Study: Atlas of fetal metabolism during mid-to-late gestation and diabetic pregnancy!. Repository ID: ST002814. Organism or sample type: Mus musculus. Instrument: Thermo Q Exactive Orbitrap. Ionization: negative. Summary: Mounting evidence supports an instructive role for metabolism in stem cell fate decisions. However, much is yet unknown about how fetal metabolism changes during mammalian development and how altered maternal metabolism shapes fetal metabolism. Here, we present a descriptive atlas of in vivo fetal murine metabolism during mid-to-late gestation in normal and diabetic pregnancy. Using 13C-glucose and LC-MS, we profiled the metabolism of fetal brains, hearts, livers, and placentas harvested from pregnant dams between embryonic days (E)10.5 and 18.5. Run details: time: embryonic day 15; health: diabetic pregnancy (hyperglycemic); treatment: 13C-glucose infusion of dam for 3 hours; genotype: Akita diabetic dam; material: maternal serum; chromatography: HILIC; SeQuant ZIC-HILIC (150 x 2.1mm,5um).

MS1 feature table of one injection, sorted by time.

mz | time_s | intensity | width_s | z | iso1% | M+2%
826.080 | 479 | 8.2e4 | 24 | - | - | -
960.146 | 479 | 7.9e4 | 13 | - | - | -
110.007 | 479 | 7.3e4 | 19 | - | - | -
112.959 | 479 | 7.2e4 | 442 | - | - | -
495.040 | 482 | 4.7e5 | 21 | - | - | -
248.017 | 482 | 3.4e5 | 24 | - | - | -
504.124 | 482 | 3.1e5 | 16 | 1 | 28 | -
155.970 | 482 | 2.6e5 | 28 | - | - | -
808.106 | 482 | 2.2e5 | 15 | 2 | 73 | -
605.141 | 482 | 2.0e5 | 28 | 1 | 47 | -
78.263 | 482 | 1.8e5 | 24 | - | - | -
674.030 | 482 | 9.0e4 | 16 | - | - | -
156.048 | 482 | 8.1e4 | 18 | - | - | -
244.058 | 482 | 7.1e4 | 12 | - | - | -
74.023 | 482 | 6.2e4 | 12 | - | - | -
313.066 | 485 | 4.0e5 | 34 | - | - | -
291.035 | 485 | 2.7e5 | 24 | - | - | -
156.073 | 485 | 2.5e5 | 21 | - | - | -
242.996 | 485 | 1.3e5 | 31 | - | - | -
183.029 | 485 | 1.2e5 | 51 | - | - | -
180.497 | 485 | 9.0e4 | 22 | - | - | -
800.117 | 485 | 8.8e4 | 12 | 2 | 136 | -
160.060 | 488 | 5.1e5 | 22 | - | - | -
313.194 | 488 | 3.3e5 | 21 | - | - | -
156.043 | 488 | 2.4e5 | 21 | - | - | -
635.099 | 488 | 2.2e5 | 19 | 2 | 108 | -
312.998 | 488 | 2.1e5 | 16 | - | - | -
488.146 | 488 | 1.6e5 | 25 | 1 | 36 | -
658.052 | 488 | 8.4e4 | 19 | - | - | -
665.070 | 488 | 8.4e4 | 25 | - | - | -
683.031 | 488 | 7.9e4 | 16 | - | - | -
281.248 | 488 | 4.1e4 | 41 | - | - | -
474.119 | 488 | 4.0e4 | 12 | - | - | -
341.998 | 491 | 4.3e5 | 25 | - | - | -
166.021 | 491 | 3.5e5 | 31 | - | - | -
177.991 | 491 | 2.9e5 | 22 | - | - | -
335.033 | 491 | 2.7e5 | 54 | - | - | -
667.054 | 491 | 1.4e5 | 19 | 1 | 51 | 63
286.001 | 491 | 1.1e5 | 28 | - | - | -
941.169 | 491 | 1.0e5 | 16 | - | - | -
